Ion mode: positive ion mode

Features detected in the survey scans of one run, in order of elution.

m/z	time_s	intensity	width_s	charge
544.486	1002	1.3e1	4	-
357.274	1002	3.5e1	4	-
605.589	1002	2.5e1	4	-
105.956	1002	1.1e1	7	-
927.240	1002	1.1e1	4	-
663.475	1003	3.4e1	4	-
443.335	1003	3.3e1	3	-
533.490	1003	2.5e1	11	-
603.575	1003	2.4e1	6	-
102.092	1003	1.7e1	4	-
129.990	1003	1.4e1	5	-
470.475	1003	1.1e1	5	-
357.266	1003	4.3e1	10	-
338.352	1003	4.2e1	8	-
579.576	1003	3.7e1	6	-
546.492	1003	2.2e1	4	-
521.492	1003	1.9e1	4	-
707.734	1003	1.8e1	4	-
250.178	1003	1.3e1	10	-
513.529	1003	1.0e1	5	-
607.596	1004	3.7e1	7	-
562.539	1004	3.4e1	5	-
575.522	1004	3.2e1	8	-
549.521	1004	2.8e1	5	-
537.514	1004	2.5e1	6	-
623.651	1004	2.5e1	4	-
366.324	1004	1.2e1	4	-
597.510	1004	1.8e1	4	-
664.478	1004	1.8e1	3	-
512.420	1004	1.3e1	5	-
550.541	1005	3.8e1	9	-
577.557	1005	2.8e1	6	-
539.540	1005	2.5e1	7	-
700.664	1005	2.4e1	6	-
585.512	1005	2.0e1	4	-
553.552	1005	3.7e1	7	-
630.605	1005	3.6e1	5	-
522.506	1005	2.7e1	6	-
547.505	1005	2.3e1	13	-
572.522	1005	2.0e1	4	-
624.658	1006	3.2e1	5	-
674.661	1006	3.1e1	13	-
512.527	1006	2.8e1	8	-
523.494	1006	2.1e1	8	-
708.484	1006	1.4e1	5	-
596.620	1006	5.0e1	14	1
638.646	1006	4.3e1	8	-
684.653	1006	2.2e1	6	-
733.555	1006	1.2e1	7	-
554.575	1007	4.1e1	6	-
621.614	1007	2.4e1	4	-
661.651	1007	2.0e1	7	-
548.523	1007	3.9e1	10	-
563.532	1007	3.6e1	3	-
560.521	1007	3.2e1	9	-
658.626	1007	2.8e1	4	-
647.641	1007	2.1e1	6	-
686.684	1007	2.0e1	3	-
625.556	1007	1.6e1	3	-
105.960	1007	9.1e0	4	-
604.586	1008	4.2e1	5	-
565.558	1008	3.5e1	41	-
581.593	1008	3.5e1	3	-
217.111	1008	2.9e1	14	-
103.960	1008	2.0e1	7	-
642.604	1008	3.4e1	7	1
149.026	1008	2.6e1	7	-
136.025	1008	1.4e1	5	-
705.706	1008	1.4e1	5	-
691.692	1008	1.2e1	5	-
724.691	1008	1.0e1	6	-
338.344	1009	4.5e1	6	-
528.424	1009	1.8e1	8	-
506.472	1009	1.6e1	6	-
656.601	1009	3.2e1	4	-
647.624	1009	3.1e1	6	-
662.668	1009	2.9e1	3	-
714.691	1009	2.0e1	6	-
509.480	1009	1.9e1	6	-
639.568	1009	1.9e1	5	-
339.353	1009	1.4e1	8	-
749.566	1009	1.2e1	5	-
484.505	1009	1.1e1	6	-
590.569	1010	4.3e1	16	-
536.521	1010	4.2e1	14	-
561.511	1010	2.9e1	4	-
146.986	1010	2.8e1	8	-
573.517	1010	2.7e1	7	-
519.145	1010	2.6e1	5	-
487.367	1010	2.4e1	4	-
519.456	1010	2.2e1	5	-
555.451	1010	1.4e1	4	-
542.136	1010	4.7e1	5	-
617.579	1010	3.5e1	7	-
609.612	1010	3.2e1	7	-
536.528	1010	3.0e1	6	-
523.509	1010	2.0e1	6	-
699.613	1010	1.9e1	4	-
763.531	1010	1.8e1	3	-
479.440	1010	1.0e1	7	-
607.599	1011	3.7e1	8	-
552.193	1011	2.7e1	4	-
678.693	1011	2.6e1	5	-
498.511	1011	2.1e1	5	-
559.487	1011	1.8e1	5	-
499.402	1011	1.3e1	4	-
595.610	1011	3.3e1	5	-
540.565	1011	3.1e1	5	-
670.626	1011	2.5e1	4	-
751.525	1011	1.5e1	4	-
523.369	1011	1.0e1	5	-
648.642	1012	4.7e1	9	-
605.585	1012	3.9e1	7	-
646.619	1012	3.8e1	3	-
562.544	1012	3.7e1	10	-
633.613	1012	3.4e1	4	-
588.558	1012	3.3e1	7	-
558.500	1012	3.0e1	5	-
217.106	1012	2.6e1	5	-
512.517	1012	2.2e1	3	-
136.022	1012	1.0e1	3	-
538.540	1012	4.4e1	7	-
522.500	1012	2.7e1	10	-
496.473	1012	2.1e1	3	-
555.461	1012	1.5e1	5	-
149.937	1012	1.1e1	3	-
624.637	1013	4.6e1	7	-
554.566	1013	4.3e1	16	-
676.673	1013	4.2e1	14	-
644.616	1013	3.7e1	9	-
385.298	1013	3.2e1	8	-
445.327	1013	2.7e1	17	-
440.356	1013	2.0e1	5	-
708.517	1013	1.9e1	10	-
542.468	1013	1.7e1	4	-
129.990	1013	1.5e1	8	-
506.466	1013	1.5e1	4	-
664.665	1013	3.6e1	13	-
401.299	1013	3.5e1	4	-
688.664	1013	3.2e1	6	-
526.541	1013	2.9e1	6	1
415.296	1013	2.7e1	3	-
661.643	1013	2.0e1	5	-
545.469	1013	1.7e1	3	-
438.390	1013	1.2e1	4	-
568.579	1014	5.0e1	4	-
577.541	1014	2.8e1	2	-
686.651	1014	2.6e1	4	-
543.448	1014	2.2e1	5	-
535.514	1014	2.1e1	5	-
659.635	1014	1.7e1	4	-
124.091	1014	1.1e1	7	-
553.547	1014	3.1e1	6	-
700.642	1014	3.0e1	8	-
313.242	1014	2.7e1	8	-
623.627	1014	2.6e1	3	-
103.963	1014	2.0e1	3	-
519.479	1014	1.5e1	4	-
524.518	1015	3.4e1	20	-
371.284	1015	2.0e1	6	-
533.481	1015	2.0e1	9	-
704.708	1015	2.6e1	4	-
684.639	1015	2.1e1	4	-
687.658	1015	1.6e1	6	-
689.694	1015	1.6e1	4	-
660.647	1016	4.0e1	17	-
551.545	1016	3.8e1	4	-
658.629	1016	2.6e1	8	-
649.647	1016	2.4e1	4	-
585.514	1016	2.4e1	5	-
539.546	1016	2.2e1	5	-
533.380	1016	1.6e1	7	-
642.605	1016	3.5e1	3	-
215.128	1016	9.1e0	4	-
610.631	1017	5.0e1	10	-
570.599	1017	2.3e1	4	-
489.349	1017	2.2e1	5	-
529.446	1017	2.1e1	7	-
764.547	1017	2.0e1	5	-
525.524	1017	1.7e1	4	-
568.586	1017	4.6e1	4	-
548.513	1017	3.6e1	4	-
579.575	1017	3.5e1	4	-
586.550	1017	2.5e1	3	-
612.546	1017	1.9e1	5	-
535.503	1017	1.9e1	6	-
129.993	1017	1.8e1	4	-
149.030	1017	1.8e1	4	-
693.730	1017	1.7e1	3	-
136.027	1017	1.2e1	5	-
604.582	1018	5.0e1	9	1
958.576	1018	4.5e1	5	-
562.537	1018	3.9e1	6	-
536.526	1018	3.3e1	6	-
593.578	1018	3.2e1	6	-
638.674	1018	3.0e1	5	-
547.490	1018	2.3e1	4	-
738.682	1018	1.3e1	7	-
545.480	1018	2.0e1	7	-
499.406	1018	1.4e1	7	-
577.410	1018	1.2e1	4	-
599.531	1019	2.5e1	5	-
341.277	1019	2.2e1	4	-
537.524	1019	1.9e1	4	-
731.733	1019	9.1e0	5	-
717.245	1019	3.4e1	3	1
112.092	1019	2.3e1	16	-
392.305	1019	2.3e1	11	-
606.415	1019	1.2e1	5	-
686.467	1020	2.8e1	3	-
508.499	1020	2.8e1	5	-
521.491	1020	2.1e1	4	-
569.601	1020	1.9e1	4	-
376.328	1020	1.7e1	2	-
105.959	1020	1.2e1	9	-
284.193	1020	3.5e1	2	-
652.678	1020	3.0e1	4	-
175.154	1020	2.7e1	3	-
615.561	1020	2.5e1	5	-
498.501	1020	1.7e1	4	-
410.355	1020	1.6e1	9	-
226.187	1021	4.1e1	5	-
193.162	1021	3.2e1	3	-
506.480	1021	2.0e1	4	-
678.701	1021	4.1e1	5	-
407.347	1021	3.2e1	5	-
571.487	1021	3.0e1	9	-
625.658	1021	2.6e1	5	-
640.590	1021	2.3e1	7	-
331.216	1021	2.0e1	3	-
473.349	1021	2.0e1	4	-
583.498	1021	1.8e1	4	-
182.193	1022	4.8e1	11	-
603.557	1022	3.8e1	9	-
534.513	1022	3.5e1	4	-
968.626	1022	2.9e1	3	-
509.486	1022	2.2e1	5	-
655.604	1022	1.9e1	5	-
995.540	1022	1.9e1	4	-
671.632	1022	1.8e1	3	-
909.491	1022	1.7e1	7	-
685.638	1022	1.7e1	4	-
869.445	1022	1.3e1	3	-
577.548	1022	3.7e1	8	-
607.599	1022	3.5e1	4	-
429.328	1022	3.3e1	9	-
597.617	1022	3.1e1	5	-
637.659	1022	2.9e1	5	-
443.344	1022	2.8e1	8	-
915.461	1022	2.7e1	7	-
969.648	1022	2.6e1	5	-
573.522	1022	2.5e1	5	-
371.281	1022	2.5e1	9	-
489.335	1022	1.7e1	5	-
1066.601	1022	1.4e1	5	1
644.625	1023	4.6e1	4	-
602.560	1023	4.5e1	14	-
401.293	1023	4.2e1	12	-
647.633	1023	3.3e1	4	-
563.526	1023	3.2e1	6	-
445.325	1023	3.1e1	5	-
672.662	1023	3.0e1	4	-
587.527	1023	2.6e1	4	-
484.385	1023	2.2e1	5	-
558.522	1023	1.8e1	6	-
1066.578	1023	1.5e1	9	-
956.627	1023	4.8e1	7	-
595.612	1023	4.5e1	5	-
537.514	1023	3.6e1	7	-
520.483	1023	2.8e1	7	-
686.663	1023	2.8e1	8	-
733.561	1023	1.8e1	7	-
380.343	1023	1.7e1	11	-
366.320	1023	1.2e1	5	-
605.578	1024	4.9e1	5	-
391.290	1024	4.1e1	4	-
686.650	1024	3.7e1	5	-
642.593	1024	3.7e1	13	-
714.688	1024	3.3e1	5	-
643.603	1024	2.9e1	5	-
848.514	1024	2.3e1	9	-
584.614	1024	2.2e1	4	-
557.475	1024	2.2e1	4	-
887.487	1024	1.8e1	7	-
593.578	1024	4.9e1	11	-
603.567	1024	3.7e1	7	-
487.371	1024	3.7e1	15	-
690.690	1024	3.6e1	5	-
706.708	1024	3.0e1	5	-
217.112	1024	2.8e1	4	-
103.959	1024	2.4e1	16	-
526.432	1024	2.2e1	5	-
501.398	1024	1.9e1	4	-
518.481	1024	1.9e1	9	-
327.254	1024	1.7e1	5	-
504.454	1024	1.6e1	6	-
147.937	1024	1.3e1	4	-
633.617	1025	4.8e1	8	-
553.549	1025	4.2e1	5	-
628.591	1025	3.8e1	4	-
589.544	1025	3.7e1	15	-
522.502	1025	3.4e1	13	-
631.603	1025	3.2e1	9	-
668.619	1025	2.7e1	4	-
599.523	1025	2.5e1	6	-
691.521	1025	2.2e1	4	-
341.276	1025	1.8e1	3	-
602.569	1025	4.8e1	4	-
548.520	1025	4.7e1	5	-
600.551	1025	3.7e1	12	-
601.532	1025	3.5e1	6	-
102.131	1025	2.8e1	28	-
928.566	1025	2.6e1	4	-
653.690	1025	2.0e1	4	-
105.955	1025	1.3e1	6	-
607.607	1026	4.9e1	8	-
678.686	1026	4.5e1	6	-
357.265	1026	3.9e1	8	-
704.702	1026	3.5e1	8	-
510.500	1026	3.5e1	7	-
656.614	1026	3.4e1	5	1
560.521	1026	3.4e1	11	-
419.319	1026	3.2e1	4	-
583.601	1026	2.7e1	10	-
661.654	1026	2.6e1	4	-
889.538	1026	2.3e1	5	-
498.516	1026	2.0e1	4	-
512.424	1026	1.7e1	5	-
707.508	1026	1.7e1	7	-
158.968	1026	1.2e1	5	-
146.986	1026	4.2e1	16	-
617.579	1026	3.6e1	5	-
511.516	1026	2.1e1	4	-
524.517	1027	4.4e1	9	-
605.584	1027	4.1e1	9	-
692.705	1027	3.5e1	4	-
546.506	1027	3.2e1	5	-
556.585	1027	3.1e1	4	-
623.641	1027	3.0e1	7	-
533.479	1027	2.9e1	3	-
313.240	1027	2.6e1	4	-
532.507	1027	2.4e1	6	-
368.397	1027	2.1e1	5	-
655.560	1027	2.1e1	4	-
519.473	1027	1.9e1	7	-
129.994	1027	1.6e1	5	-
562.538	1027	4.4e1	5	-
621.623	1027	4.1e1	12	-
512.525	1027	4.0e1	18	-
540.560	1027	3.8e1	4	-
521.487	1027	2.1e1	3	-
492.455	1027	2.0e1	3	-
597.631	1027	2.0e1	5	-
526.438	1027	1.8e1	4	-
688.687	1028	5.0e1	5	-
660.642	1028	4.6e1	7	-
551.530	1028	4.4e1	10	-
419.324	1028	4.2e1	4	-
619.608	1028	3.8e1	6	-
553.561	1028	3.6e1	5	-
537.519	1028	3.4e1	15	-
698.667	1028	3.3e1	5	-
626.583	1028	3.2e1	4	-
273.173	1028	2.9e1	15	-
485.379	1028	2.1e1	4	-
652.677	1028	3.8e1	3	-
672.640	1028	3.5e1	5	-
544.485	1028	2.3e1	4	-
514.526	1028	1.8e1	5	-
547.505	1029	2.9e1	7	-
673.646	1029	2.6e1	5	-
657.600	1029	2.2e1	5	-
129.990	1029	2.2e1	9	-
556.593	1029	2.1e1	6	-
530.471	1029	1.9e1	4	-
531.471	1029	1.8e1	5	-
111.022	1029	1.7e1	10	-
609.618	1029	4.1e1	14	-
575.536	1029	3.6e1	8	-
718.727	1029	2.6e1	7	-
645.619	1029	2.6e1	4	-
540.440	1029	1.3e1	3	-
1348.898	1030	4.1e1	4	1
733.547	1030	2.7e1	5	-
1371.974	1030	2.6e1	3	-
716.723	1030	2.2e1	5	-
494.467	1030	2.2e1	6	-
1103.751	1030	1.5e1	3	-
674.666	1030	3.9e1	7	-
737.555	1030	3.9e1	6	-
845.673	1030	3.6e1	5	-
617.593	1030	3.0e1	5	-
629.577	1030	2.7e1	11	-
327.262	1030	1.6e1	3	-
638.664	1031	4.9e1	5	-
702.427	1031	4.0e1	5	-
521.492	1031	2.0e1	5	-
514.543	1031	1.4e1	4	-
443.342	1031	4.6e1	12	-
692.694	1031	4.3e1	10	-
